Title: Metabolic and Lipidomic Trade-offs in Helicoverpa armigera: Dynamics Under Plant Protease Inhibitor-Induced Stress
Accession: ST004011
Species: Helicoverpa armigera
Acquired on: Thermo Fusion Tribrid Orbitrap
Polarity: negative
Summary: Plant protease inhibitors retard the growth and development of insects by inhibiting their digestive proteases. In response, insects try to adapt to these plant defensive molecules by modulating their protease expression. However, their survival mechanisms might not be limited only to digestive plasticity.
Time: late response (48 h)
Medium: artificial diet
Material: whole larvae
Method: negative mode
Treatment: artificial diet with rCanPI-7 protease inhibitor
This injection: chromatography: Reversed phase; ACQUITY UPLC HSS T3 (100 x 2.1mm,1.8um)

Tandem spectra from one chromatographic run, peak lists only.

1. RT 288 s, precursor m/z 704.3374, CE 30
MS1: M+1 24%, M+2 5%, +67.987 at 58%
+ (up to 8%): 439.261 / 438.257 / 283.264 / 180.973 / 409.671 / 167.825 / 409.701 / 511.253 / 300.247 / 132.828 / 139.051. ++ (8 to 33%): 658.432. +++ (over 33%): 112.986.

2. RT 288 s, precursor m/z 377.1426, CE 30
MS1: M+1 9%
++ (8 to 33%): 100.933 / 337.650 / 202.867 / 330.001 / 167.136 / 307.760 / 180.827 / 303.181. +++ (over 33%): 148.828 / 148.837 / 104.954 / 116.928 / 148.845 / 148.821 / 148.813 / 112.985 / 148.853 / 148.860.

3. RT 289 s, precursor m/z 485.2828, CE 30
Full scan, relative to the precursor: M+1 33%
+ (up to 8%): 196.222. +++ (over 33%): 485.283.

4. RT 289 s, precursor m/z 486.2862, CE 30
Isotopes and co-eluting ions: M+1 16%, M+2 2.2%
+ (up to 8%): 336.266 / 359.662 / 75.921 / 145.100 / 212.998 / 210.188. +++ (over 33%): 486.286.

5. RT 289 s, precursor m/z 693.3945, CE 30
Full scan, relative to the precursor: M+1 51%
+ (up to 8%): 205.160 / 395.244 / 438.258 / 176.013 / 449.258 / 152.919 / 334.938 / 272.894 / 424.879 / 95.886 / 126.030. ++ (8 to 33%): 657.429 / 347.223 / 277.181 / 439.259. +++ (over 33%): 655.422 / 437.255.

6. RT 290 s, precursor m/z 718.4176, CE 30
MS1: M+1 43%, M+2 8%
+++ (over 33%): 623.926 / 373.415 / 184.182 / 85.946.

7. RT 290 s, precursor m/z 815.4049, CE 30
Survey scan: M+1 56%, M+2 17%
+ (up to 8%): 115.921 / 99.925 / 211.013 / 490.739. +++ (over 33%): 100.934 / 158.975.

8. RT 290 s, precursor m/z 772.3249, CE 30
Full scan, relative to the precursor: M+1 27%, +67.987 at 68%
+ (up to 8%): 623.518 / 470.435 / 200.075 / 233.936 / 151.837 / 753.247 / 203.898 / 306.986 / 226.925 / 471.049 / 131.966 / 97.058. ++ (8 to 33%): 180.973. +++ (over 33%): 112.985.

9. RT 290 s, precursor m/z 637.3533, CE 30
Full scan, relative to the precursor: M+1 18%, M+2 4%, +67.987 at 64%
++ (8 to 33%): 428.093 / 195.176 / 407.276 / 619.804 / 104.984 / 317.665 / 592.736 / 603.456 / 430.266 / 572.311 / 408.249. +++ (over 33%): 112.986.

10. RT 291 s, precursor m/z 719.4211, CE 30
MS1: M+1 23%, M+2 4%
+++ (over 33%): 464.056 / 78.092 / 274.823 / 126.920 / 250.868 / 127.943 / 124.931 / 90.942.

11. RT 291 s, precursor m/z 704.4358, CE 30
+ (up to 8%): 656.424 / 657.425 / 283.263 / 241.824 / 358.993 / 143.029 / 147.162 / 201.243 / 218.872 / 244.133. ++ (8 to 33%): 440.263 / 439.261 / 438.258 / 349.229 / 278.185 / 348.227. +++ (over 33%): 112.986 / 658.432.

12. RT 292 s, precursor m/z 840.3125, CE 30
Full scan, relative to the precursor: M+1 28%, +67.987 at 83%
+ (up to 8%): 657.534 / 290.122 / 778.934 / 82.867 / 310.861 / 312.946 / 84.957 / 307.185 / 104.866. ++ (8 to 33%): 180.973 / 248.960. +++ (over 33%): 112.986.

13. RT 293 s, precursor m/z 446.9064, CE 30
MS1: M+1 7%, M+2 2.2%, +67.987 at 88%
+ (up to 8%): 146.961 / 259.105 / 241.244 / 224.207 / 256.844. ++ (8 to 33%): 242.943. +++ (over 33%): 174.956.

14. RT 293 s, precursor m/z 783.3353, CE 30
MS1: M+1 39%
+ (up to 8%): 408.309 / 238.932 / 685.678 / 408.372 / 439.313 / 500.109 / 408.340 / 655.034 / 121.990 / 173.199 / 225.943 / 111.063. +++ (over 33%): 126.905.

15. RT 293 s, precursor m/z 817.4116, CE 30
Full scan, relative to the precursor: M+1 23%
++ (8 to 33%): 102.932 / 159.975 / 160.973 / 406.664 / 145.090 / 406.742 / 207.825 / 305.025 / 509.768 / 605.480 / 200.161 / 294.077 / 318.898 / 105.983 / 293.926. +++ (over 33%): 100.934 / 158.975 / 101.933.

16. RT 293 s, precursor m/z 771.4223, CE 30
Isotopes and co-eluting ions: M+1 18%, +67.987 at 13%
++ (8 to 33%): 266.098 / 135.120 / 97.956. +++ (over 33%): 112.985 / 679.411 / 722.279 / 406.976.

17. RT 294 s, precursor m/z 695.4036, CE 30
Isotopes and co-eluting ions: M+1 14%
++ (8 to 33%): 474.279 / 507.379 / 333.415 / 168.114 / 229.746 / 243.946 / 436.406 / 538.877 / 242.817 / 89.119. +++ (over 33%): 657.427.

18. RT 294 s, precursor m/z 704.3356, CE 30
+ (up to 8%): 349.228 / 356.973 / 80.110 / 348.226 / 347.223 / 84.000. ++ (8 to 33%): 439.261 / 438.258 / 440.263 / 278.185. +++ (over 33%): 112.986 / 658.431.

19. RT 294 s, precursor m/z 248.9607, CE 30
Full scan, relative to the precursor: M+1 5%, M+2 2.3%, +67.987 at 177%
+ (up to 8%): 99.842 / 91.478 / 123.530 / 137.188 / 99.343. ++ (8 to 33%): 173.489. +++ (over 33%): 112.986.

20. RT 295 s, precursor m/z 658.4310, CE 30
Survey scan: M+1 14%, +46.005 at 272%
++ (8 to 33%): 278.184 / 465.095 / 277.181 / 189.791 / 483.863 / 438.257 / 383.166 / 79.951 / 407.126. +++ (over 33%): 658.431 / 439.261 / 440.265.

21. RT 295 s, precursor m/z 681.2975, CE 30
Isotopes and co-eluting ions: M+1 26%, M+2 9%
+++ (over 33%): 681.297 / 653.301 / 473.815 / 432.477 / 498.237 / 285.128 / 95.985 / 321.881 / 441.730 / 394.327 / 137.921 / 188.169 / 288.937 / 296.137.

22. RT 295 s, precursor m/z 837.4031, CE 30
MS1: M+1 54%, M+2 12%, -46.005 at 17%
++ (8 to 33%): 591.458 / 283.204 / 537.985 / 689.138 / 406.161 / 187.887 / 75.958 / 402.961 / 486.443 / 278.706. +++ (over 33%): 112.985.

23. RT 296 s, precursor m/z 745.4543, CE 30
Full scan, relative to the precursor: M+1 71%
++ (8 to 33%): 277.181 / 148.812 / 567.907 / 148.864 / 147.021 / 116.952. +++ (over 33%): 148.829 / 655.423 / 89.024 / 148.839 / 437.255 / 148.847 / 148.821 / 347.222 / 148.856.

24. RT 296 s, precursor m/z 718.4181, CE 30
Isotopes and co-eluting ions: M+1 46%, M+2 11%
+++ (over 33%): 266.141 / 697.444 / 589.116 / 579.513 / 247.940 / 128.947 / 131.162 / 175.001.

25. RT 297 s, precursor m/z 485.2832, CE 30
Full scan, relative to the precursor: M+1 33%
+ (up to 8%): 173.484. +++ (over 33%): 485.283.

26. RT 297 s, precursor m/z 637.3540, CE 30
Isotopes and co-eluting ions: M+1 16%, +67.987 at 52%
++ (8 to 33%): 470.301 / 390.947 / 512.534 / 545.382 / 346.109 / 388.771 / 188.895 / 199.902 / 85.965 / 79.035. +++ (over 33%): 112.986.

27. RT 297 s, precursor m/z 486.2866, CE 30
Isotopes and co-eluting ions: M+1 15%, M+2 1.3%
+ (up to 8%): 443.105 / 378.915 / 172.996 / 95.931. +++ (over 33%): 486.286.

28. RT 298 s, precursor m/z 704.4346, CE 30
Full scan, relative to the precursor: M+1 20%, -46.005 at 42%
+ (up to 8%): 348.227 / 279.187 / 172.800 / 397.250 / 347.223 / 350.229 / 157.072 / 299.136. ++ (8 to 33%): 438.258 / 278.184 / 440.264 / 349.228 / 277.181 / 656.421 / 657.429. +++ (over 33%): 658.432 / 112.986 / 439.260.

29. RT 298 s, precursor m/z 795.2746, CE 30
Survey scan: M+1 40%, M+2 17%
+ (up to 8%): 96.960 / 490.405 / 778.455 / 406.691 / 559.049 / 136.155 / 272.015 / 93.012 / 485.317 / 445.005 / 116.058 / 472.403. ++ (8 to 33%): 139.007. +++ (over 33%): 100.934 / 158.975.

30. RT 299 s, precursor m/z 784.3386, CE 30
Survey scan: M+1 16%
+ (up to 8%): 148.861 / 148.806 / 312.021 / 148.887 / 584.968 / 231.206 / 254.316 / 269.851 / 212.077 / 263.040 / 128.863. ++ (8 to 33%): 148.834 / 148.843 / 148.824 / 148.853 / 148.815. +++ (over 33%): 126.905.
